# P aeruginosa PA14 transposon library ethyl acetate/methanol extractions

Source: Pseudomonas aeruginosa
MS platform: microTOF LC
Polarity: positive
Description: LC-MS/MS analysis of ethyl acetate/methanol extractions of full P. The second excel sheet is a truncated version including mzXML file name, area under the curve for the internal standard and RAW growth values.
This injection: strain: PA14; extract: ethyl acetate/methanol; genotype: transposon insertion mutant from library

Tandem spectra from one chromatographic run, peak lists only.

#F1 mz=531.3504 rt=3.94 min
185.0785:6
198.0812:4
229.1584:4
260.1648:100
261.1717:23
270.1859:55
270.7293:3
271.1912:13
272.1982:96
273.2003:13
274.1852:12
280.1464:4
287.2213:3
297.0040:3
358.9714:4
479.2473:3
513.9288:4
528.3260:3

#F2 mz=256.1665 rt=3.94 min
130.0583:5
132.0490:6
146.0572:7
147.0645:12
158.0581:16
159.0683:100
162.0512:16
172.0736:44
174.0596:6
175.0616:48
184.0721:15
185.0832:6
186.0785:43
198.0870:10
200.1018:6
201.0783:6
242.1616:7
256.1682:18

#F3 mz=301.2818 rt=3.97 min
95.0865:6
146.0627:9
147.0678:7
158.0688:9
158.9074:6
159.0681:31
174.0575:14
175.0621:40
176.0702:12
186.0566:11
202.0872:8
240.2323:100
241.2429:7
242.2309:9
284.1695:7
286.1793:78
298.2145:13
299.2148:14

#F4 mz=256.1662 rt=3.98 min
128.0458:8
146.0613:17
147.0629:9
159.0661:58
160.0777:9
162.0484:8
172.0789:26
175.0628:69
184.0715:25
185.0736:11
186.0555:100
188.0694:24
197.0776:16
200.0670:10
200.1387:9
201.0797:10
202.0933:10
214.0950:15

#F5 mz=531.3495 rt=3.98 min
139.1310:7
155.0872:8
213.1040:8
216.1108:8
229.1583:7
258.1843:14
260.1668:28
261.1718:16
270.1876:93
271.1873:29
272.1994:100
273.1996:20
274.1809:21
275.1534:8
281.0004:7
283.1522:9
357.0777:12
407.2298:7

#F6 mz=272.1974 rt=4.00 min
146.0551:3
147.0696:3
158.0584:8
159.0675:100
160.0711:15
162.0565:5
168.0791:6
172.0756:47
173.0793:12
175.0608:9
183.0673:4
184.0759:58
185.0822:29
186.0891:12
188.0751:4
198.0937:6
199.0951:5
270.1852:85

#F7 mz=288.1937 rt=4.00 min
130.0674:4
146.0570:4
158.0583:8
159.0665:40
160.0692:7
162.0545:10
172.0744:14
174.0561:4
175.0602:18
176.0657:5
183.0685:4
184.0750:22
185.0766:5
186.0870:11
188.0695:6
198.0929:16
286.1801:27
288.1957:100

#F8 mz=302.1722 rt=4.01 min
146.0570:14
158.0580:38
159.0658:77
160.0692:14
175.0656:25
176.0688:32
177.0763:12
186.0553:36
187.0548:11
198.0868:17
200.0757:17
201.0751:27
202.0778:13
240.2314:65
286.1789:100
299.2271:12
300.1975:21
302.1756:47

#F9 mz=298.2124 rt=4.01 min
132.0802:16
159.0677:98
160.0747:21
171.1136:18
172.0761:100
173.0786:15
174.0907:15
176.0684:24
184.0801:26
185.0872:15
198.0924:23
199.0962:14
210.0907:17
224.9037:20
238.0429:16
240.2302:15
282.1878:30
296.2005:32

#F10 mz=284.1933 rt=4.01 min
146.0599:26
158.0602:41
159.0665:58
162.0533:18
172.0754:49
175.0629:38
176.0688:30
183.0647:22
184.0778:69
185.0823:27
186.0676:19
188.0680:36
196.0782:22
198.0910:100
200.0961:15
202.0888:18
226.1237:17
284.1945:22

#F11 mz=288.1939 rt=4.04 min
158.0610:8
159.0667:33
160.0727:7
162.0549:15
172.0750:13
173.0827:4
175.0619:17
176.0664:5
183.0663:5
184.0747:21
185.0859:6
186.0874:12
188.0701:7
198.0928:19
199.0946:6
200.0774:4
286.1812:40
288.1975:100

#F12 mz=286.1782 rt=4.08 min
158.0606:16
159.0664:86
160.0741:18
162.0538:20
172.0757:23
174.0554:10
175.0610:22
183.0674:15
184.0745:42
185.0802:12
186.0658:9
188.0726:12
198.0905:51
199.0973:12
212.1100:13
270.1885:10
284.2034:11
286.1798:100

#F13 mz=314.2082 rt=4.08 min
158.0590:14
159.0654:30
160.0732:21
172.0767:30
174.0573:6
175.0932:6
183.0667:9
184.0715:19
185.0777:24
189.0668:7
214.9691:6
224.1083:19
225.1063:6
226.1192:7
296.2005:100
297.2036:15
298.2174:8
314.2106:45

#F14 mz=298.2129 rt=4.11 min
92.0471:7
121.1030:7
130.0588:7
133.0563:9
145.0531:7
158.0640:7
159.0678:100
160.0715:8
172.0755:70
173.0844:18
174.0948:9
185.0830:12
186.0858:9
198.0960:8
216.1015:7
240.2352:7
245.1364:7
296.2071:21

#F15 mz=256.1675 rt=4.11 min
146.0606:13
159.0676:100
160.0746:17
168.0755:8
172.0734:37
173.0797:15
174.0494:10
175.0603:68
184.0725:29
185.0835:9
186.0537:86
188.0713:21
198.0921:9
200.0722:12
201.0701:12
202.0920:10
235.9331:7
256.1657:38

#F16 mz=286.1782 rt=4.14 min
146.0571:8
158.0584:27
159.0675:57
160.0735:14
162.0542:27
172.0749:31
175.0622:20
183.0694:20
184.0749:56
185.0811:16
186.0823:23
188.0700:8
198.0916:51
199.0984:13
212.1047:12
240.1386:11
284.2010:9
286.1813:100

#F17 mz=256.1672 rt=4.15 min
146.0591:11
147.0649:17
158.0616:7
159.0670:34
160.0664:8
162.0536:5
168.0776:8
170.0599:6
172.0745:18
175.0620:100
176.0673:8
184.0771:36
185.0801:28
186.0541:38
188.0688:16
189.0782:8
202.0837:7
256.1692:93

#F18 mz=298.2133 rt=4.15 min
130.0659:22
156.0676:13
159.0691:52
160.0709:25
172.0745:100
173.0805:41
174.0862:13
182.0901:14
184.0737:13
186.0816:14
200.0730:15
202.0841:13
211.0894:18
212.1001:13
213.1131:14
261.8485:17
263.1188:15
296.1896:29

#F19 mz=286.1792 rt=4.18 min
158.0595:16
159.0664:64
160.0748:13
162.0536:15
172.0755:21
175.0608:21
176.0698:7
183.0669:11
184.0754:45
185.0811:11
186.0790:12
188.0699:7
198.0902:49
199.0941:9
200.0719:10
212.1048:8
226.1204:7
286.1803:100

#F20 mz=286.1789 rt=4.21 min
146.0588:8
158.0586:18
159.0673:75
160.0731:10
162.0537:19
172.0765:23
175.0611:21
183.0659:16
184.0744:38
185.0812:16
186.0866:21
188.0687:10
198.0910:43
199.0965:8
226.1227:7
240.1387:8
284.2011:9
286.1809:100

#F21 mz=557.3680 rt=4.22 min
185.0783:6
270.1844:93
271.1919:14
272.2017:100
273.2028:10
274.1801:11
286.1786:100
287.1827:13
288.1953:56
296.2022:6
298.2211:17
299.2224:7
300.1900:7
364.4017:8
427.3979:10
462.2916:7
464.8167:7
481.8875:6

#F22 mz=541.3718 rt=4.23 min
159.0680:3
184.0737:2
198.0922:2
198.1976:3
270.1843:100
271.1880:14
272.1990:50
273.2079:5
274.1799:9
286.1742:6

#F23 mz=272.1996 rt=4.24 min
130.0643:1
158.0585:2
159.0682:38
160.0710:4
168.0796:3
172.0752:19
173.0801:4
175.0635:2
184.0760:24
185.0819:13
186.0895:5
198.0897:3
200.1059:1
270.1873:34
272.2022:100

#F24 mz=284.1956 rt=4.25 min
144.0448:10
146.0604:13
158.0605:29
159.0665:83
160.0697:14
162.0555:15
172.0742:46
175.0628:19
183.0684:15
184.0746:63
185.0826:14
186.0576:28
188.0684:15
198.0899:100
202.0882:11
212.1078:29
226.1210:14
240.1357:14

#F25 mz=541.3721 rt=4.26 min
159.0681:5
184.0739:3
270.1845:100
271.1892:16
272.2011:80
273.2025:13
284.2101:3
286.1779:3

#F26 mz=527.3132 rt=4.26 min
211.1301:6
212.2395:6
258.1571:8
259.1328:7
260.1805:13
270.1845:100
271.1975:21
272.1992:72
273.2238:7
286.1806:7
290.1560:8
310.1974:6
321.2169:8
341.0256:7
357.1871:15
381.2743:7
382.2713:6
527.3128:20

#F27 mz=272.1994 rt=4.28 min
158.0594:1
159.0673:43
160.0701:5
168.0790:3
172.0752:20
173.0794:5
175.0616:2
184.0748:28
185.0815:11
186.0884:5
187.0916:1
198.0887:3
199.0950:1
270.1859:41
272.2014:100

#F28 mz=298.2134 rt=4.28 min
130.0646:5
155.0657:3
158.0589:4
159.0650:37
160.0765:6
172.0738:49
173.0806:7
174.0868:3
183.0666:4
184.0762:9
186.0881:5
197.0772:4
198.0874:7
200.1016:3
210.0902:3
212.1113:5
296.2002:11
298.2171:100

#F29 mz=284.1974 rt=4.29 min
158.0589:39
159.0667:99
160.0720:23
162.0537:22
172.0742:51
174.0551:13
175.0600:19
176.0720:14
183.0650:25
184.0749:77
185.0818:22
186.0591:22
188.0693:22
198.0908:100
199.0960:24
202.0857:14
210.0916:13
212.1059:23

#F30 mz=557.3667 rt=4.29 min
109.0986:3
159.0592:2
268.1850:2
270.1849:87
270.3115:2
271.1887:17
272.2014:100
273.2034:16
284.1995:8
286.1795:48
287.1863:9
288.1969:45
288.3472:3
289.1968:6
290.1915:2
307.2625:2
356.8842:2
473.6529:3

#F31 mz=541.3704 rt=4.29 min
184.0735:2
185.0807:4
268.1696:3
270.1844:100
271.1876:16
272.2007:78
273.2054:9
286.1799:11
288.1824:2

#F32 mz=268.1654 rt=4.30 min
158.0597:3
159.0669:38
160.0716:4
168.0798:11
170.0569:2
172.0750:18
173.0822:3
183.0681:3
184.0751:100
185.0828:38
186.0905:11
198.0885:9
268.1693:3

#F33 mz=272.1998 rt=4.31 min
158.0587:1
159.0682:38
160.0716:5
168.0796:2
172.0748:21
173.0802:4
175.0611:1
184.0749:26
185.0814:10
186.0883:5
187.0897:1
198.0914:2
199.0975:1
270.1868:33
272.2020:100

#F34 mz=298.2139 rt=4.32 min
158.0606:6
159.0667:37
160.0765:4
162.0534:4
172.0753:53
173.0803:6
183.0625:8
184.0819:4
188.0789:4
198.0925:10
199.0971:5
200.1072:7
210.0891:6
212.1063:4
214.1460:4
224.1095:5
296.1990:7
298.2153:100

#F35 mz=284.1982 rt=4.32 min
146.0560:11
158.0604:20
159.0659:56
160.0728:20
162.0533:25
172.0752:31
175.0609:31
176.0682:12
183.0668:20
184.0758:91
185.0827:19
186.0590:28
198.0910:100
199.0979:16
212.1061:19
226.1238:14
240.1381:13
284.2005:28

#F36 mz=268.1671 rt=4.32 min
158.0589:3
159.0663:26
168.0792:9
172.0748:17
173.0808:3
183.0646:2
184.0753:100
185.0823:40
186.0898:12
198.0913:7

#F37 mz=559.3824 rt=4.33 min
162.0562:3
185.0781:4
198.0897:2
245.1160:2
263.1393:2
270.1858:54
271.1872:12
272.2006:100
273.2006:12
284.1979:2
286.1793:29
287.1830:13
288.1944:84
289.1978:21
298.2158:4

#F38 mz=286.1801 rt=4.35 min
146.0586:5
158.0590:16
159.0677:57
160.0723:7
162.0544:16
172.0748:20
174.0541:5
175.0620:10
183.0676:13
184.0756:48
185.0813:10
186.0859:11
198.0911:56
199.0964:10
212.1063:8
226.1231:6
240.1384:6
286.1826:100

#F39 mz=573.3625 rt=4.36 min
286.1823:100
287.1844:15
288.1955:28
289.1997:3

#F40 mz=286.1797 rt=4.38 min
146.0605:7
158.0598:18
159.0680:100
160.0726:12
162.0544:26
172.0756:30
175.0625:26
176.0677:9
183.0672:12
184.0760:39
185.0822:8
186.0869:23
188.0715:9
198.0913:45
199.0940:8
212.1072:8
284.2006:9
286.1822:79

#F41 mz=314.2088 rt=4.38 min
130.0662:10
158.0596:7
159.0674:60
160.0773:18
162.0551:13
172.0763:37
175.0608:14
176.0724:7
184.0738:25
186.0891:9
189.0683:7
196.0769:8
200.0743:6
210.0981:15
227.0983:6
230.1177:7
296.1995:9
314.2113:100

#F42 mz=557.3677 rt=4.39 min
162.0567:4
172.0739:4
178.9986:4
185.0873:4
188.0475:3
198.0903:4
270.1850:100
271.1889:13
272.2033:83
273.2015:8
284.1985:18
286.1815:27
287.1772:7
288.1992:73
289.2008:4
298.2280:3
300.2094:4
324.1600:3

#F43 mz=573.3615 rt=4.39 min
159.0603:5
174.1033:6
272.2014:11
273.2022:9
286.1827:61
287.0839:5
287.1863:5
288.1990:100
289.2030:19
290.2167:4
297.2129:5
299.2175:7
300.2089:13
314.2131:8
378.6786:6
409.0717:5
437.2058:5
460.0886:5

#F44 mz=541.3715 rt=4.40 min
185.0873:2
270.1863:100
271.1903:14
272.2002:73
273.2054:10
288.1874:3
415.4002:2

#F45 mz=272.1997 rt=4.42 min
130.0650:1
146.0590:1
158.0589:1
159.0679:42
160.0714:5
168.0806:5
172.0760:20
173.0816:5
175.0621:6
184.0760:33
185.0823:14
186.0880:6
198.0911:3
199.0964:1
270.1872:42
272.2026:100

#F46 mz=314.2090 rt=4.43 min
130.0640:7
158.0597:13
159.0681:47
160.0738:12
162.0522:10
172.0749:41
173.0802:12
174.0542:11
175.0608:11
183.0723:10
184.0753:37
185.0812:19
186.0858:7
188.0712:27
198.0883:25
210.0905:8
312.2068:9
314.2108:100

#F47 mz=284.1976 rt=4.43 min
146.0573:9
158.0588:13
159.0664:68
160.0719:12
162.0546:5
172.0743:33
173.0792:14
174.0575:7
175.0641:30
183.0673:5
184.0735:22
186.0672:17
188.0688:10
198.0912:32
199.0961:12
200.1007:7
213.1132:5
284.2004:100

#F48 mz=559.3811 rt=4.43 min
162.0565:4
185.0807:4
270.1852:100
271.1919:26
272.1992:69
273.2004:20
275.1859:4
284.1947:10
285.1969:4
286.1884:6
287.1932:4
288.1956:87
289.2030:11
290.1885:4
292.1703:4
298.2300:3
315.7453:3
422.2087:3

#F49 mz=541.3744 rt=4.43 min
270.1868:100
271.1882:13
272.2001:38
273.2048:5

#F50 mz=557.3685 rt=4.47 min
159.0668:3
270.1859:25
271.1913:2
272.2023:100
273.2077:12
284.2010:7
286.1855:4
288.1966:36
289.1961:4

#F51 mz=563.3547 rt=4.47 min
136.9220:5
163.0588:10
172.0721:6
210.0907:7
229.1198:6
230.1146:6
269.0979:6
272.2004:100
273.2090:50
274.1900:14
288.1945:92
289.1975:46
290.2048:12
292.1748:6
294.1838:14
296.1949:9
298.2225:7
310.1751:9

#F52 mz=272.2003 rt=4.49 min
146.0584:1
159.0674:32
160.0712:4
168.0809:2
172.0757:16
173.0812:4
175.0631:3
184.0755:11
185.0816:5
186.0890:2
188.0709:1
198.0912:1
270.1863:13
272.2036:100

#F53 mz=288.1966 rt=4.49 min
130.0647:1
144.0427:2
158.0608:5
159.0686:63
160.0709:5
162.0551:14
172.0760:15
173.0810:4
175.0629:7
176.0679:3
186.0915:16
187.0932:2
188.0698:2
200.1060:2
214.1217:2
270.1864:4
286.1835:2
288.2003:100

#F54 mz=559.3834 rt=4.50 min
159.0651:3
197.9916:2
270.1888:51
271.1927:16
272.2007:90
273.2041:17
274.1895:5
286.1809:3
288.1963:100
289.1991:13
298.2247:2
302.1009:2
302.2173:3
420.4692:2

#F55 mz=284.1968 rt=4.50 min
146.0603:5
147.0677:6
158.0618:11
159.0678:100
162.0540:17
172.0761:29
173.0820:9
174.0544:7
175.0625:28
176.0694:8
184.0734:14
185.0851:8
186.0841:37
188.0697:12
198.0937:11
214.1183:8
270.1847:5
284.2007:39

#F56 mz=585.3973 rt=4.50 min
111.0449:2
159.0683:3
162.0567:2
244.2890:2
288.1962:43
289.1990:9
296.2012:14
297.1985:5
298.2166:100
299.2209:24
300.2133:5
314.2152:7

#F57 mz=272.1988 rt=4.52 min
145.0508:1
146.0653:1
147.0699:1
159.0669:30
160.0732:3
168.0805:2
172.0748:18
173.0802:3
174.0797:1
175.0618:6
176.0638:1
184.0752:25
185.0814:12
186.0847:4
188.0694:1
198.0926:2
270.1853:30
272.2018:100

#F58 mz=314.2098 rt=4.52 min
158.0589:15
159.0676:68
160.0710:10
162.0538:17
172.0741:44
173.0784:13
174.0541:9
175.0613:17
183.0659:10
184.0752:27
188.0678:10
196.0751:9
198.0914:11
200.1047:7
210.0880:8
212.1060:8
216.1040:8
314.2115:100

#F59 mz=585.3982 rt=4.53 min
138.1252:4
212.1094:4
227.0978:5
270.1872:13
272.2046:14
274.1787:4
286.1828:4
288.1961:56
289.1946:10
296.2062:13
297.2004:9
298.2171:100
299.2194:25
300.1981:4
314.2122:17
315.2103:8
381.0756:4
454.7302:5

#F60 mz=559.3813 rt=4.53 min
162.0564:5
172.1071:5
175.0378:6
243.0746:7
263.1291:6
270.1834:26
271.1896:29
272.1991:100
273.2016:11
275.1858:9
281.1177:6
288.1942:49
289.1982:17
298.2179:27
299.2393:7
314.2067:5
379.4597:5
521.1494:5

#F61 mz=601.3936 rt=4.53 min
159.0854:4
169.1430:5
179.1262:4
184.0824:4
198.0899:4
219.0723:4
286.1711:7
288.1911:52
289.2046:6
302.2112:4
309.0083:5
312.1899:4
313.1906:5
314.2116:100
315.2184:14
316.2061:5
423.1914:4
491.7178:6

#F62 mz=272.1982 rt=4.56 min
130.0659:1
147.0678:2
158.0563:1
159.0669:31
160.0695:3
168.0787:2
172.0750:16
173.0778:3
174.0580:1
175.0619:4
184.0757:19
185.0806:11
186.0779:3
188.0766:1
198.0903:2
199.0930:1
270.1848:30
272.2005:100

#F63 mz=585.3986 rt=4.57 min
159.0660:5
172.0735:4
191.0130:4
196.0810:4
270.1770:6
272.1970:10
273.2119:4
276.1699:4
286.1775:4
288.1913:9
289.1982:4
296.2040:8
297.2060:4
298.2162:100
299.2175:18
300.2023:7
314.2092:22
315.2050:6

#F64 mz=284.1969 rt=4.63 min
146.0585:32
147.0658:17
159.0658:42
160.0738:7
172.0744:12
174.0530:26
175.0614:76
176.0692:21
184.0759:18
185.0815:9
186.0555:100
188.0708:41
189.0785:8
198.0919:8
200.0713:15
201.0741:9
202.0890:9
284.2001:53

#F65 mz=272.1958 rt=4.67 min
132.0801:3
145.0521:2
146.0723:3
147.0657:6
159.0661:24
160.0687:7
168.0810:4
169.0851:3
172.0735:32
175.0630:11
184.0749:30
185.0823:13
186.0837:10
188.0693:6
198.0989:3
199.0991:2
270.1872:25
272.1998:100

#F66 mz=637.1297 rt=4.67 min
146.0569:11
172.1406:11
175.0694:17
260.1624:61
261.1684:16
276.9269:20
277.9396:12
278.9229:20
289.0116:13
294.9408:33
320.9427:11
333.9913:44
473.4040:14
492.1078:14
536.0869:100
537.0917:12
538.0934:18
637.1232:12

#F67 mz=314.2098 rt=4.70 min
158.0589:17
159.0668:55
160.0728:11
162.0538:8
172.0751:38
174.0559:8
175.0615:15
176.0690:6
184.0764:19
185.0807:8
186.0874:7
188.0697:9
198.0902:13
202.0857:6
212.1069:6
216.1028:9
296.2000:8
314.2126:100

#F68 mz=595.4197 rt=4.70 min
159.0662:4
172.0788:3
284.1991:3
296.2023:10
298.2179:100
299.2192:20
300.2245:3
314.2107:2

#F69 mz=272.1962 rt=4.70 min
121.0399:4
130.0603:5
133.0416:4
159.0652:52
160.0724:8
168.0872:3
172.0771:18
173.0809:5
174.0956:4
175.0632:16
184.0778:33
185.0785:19
186.0777:10
189.0746:4
198.0888:4
238.9879:4
270.1845:44
272.1995:100

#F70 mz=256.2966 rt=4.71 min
146.0647:77
175.0634:81
184.0777:93
186.0551:100
188.0759:46
195.1176:54
200.0687:58

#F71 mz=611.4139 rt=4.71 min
159.1004:2
166.1638:2
251.1206:3
296.1998:8
297.2028:3
298.2187:90
299.2202:15
300.2309:4
314.2106:100
315.2170:15
316.2219:3
318.2310:2
382.1470:3
431.1491:3
510.1354:2

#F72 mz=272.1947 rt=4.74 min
130.0661:11
138.0430:12
146.0570:9
147.0756:8
159.0667:100
160.0731:14
169.0912:10
172.0762:47
173.0786:12
175.0654:41
184.0760:53
185.0833:40
186.0627:19
190.0455:11
202.0651:15
228.1366:9
268.1681:11
270.1855:96

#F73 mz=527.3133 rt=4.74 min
140.1404:14
169.0437:14
187.0522:28
211.1325:100
243.2796:33
278.1867:23
281.1501:20
288.1942:15
301.1266:17
349.6967:22
357.1906:93
358.1868:18
373.1418:16
381.2608:58
415.2440:16
419.1759:15
423.9922:21
525.3054:16

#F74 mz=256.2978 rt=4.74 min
132.0436:9
172.0738:10
175.0635:12
186.0533:60
200.0777:5
256.2966:100
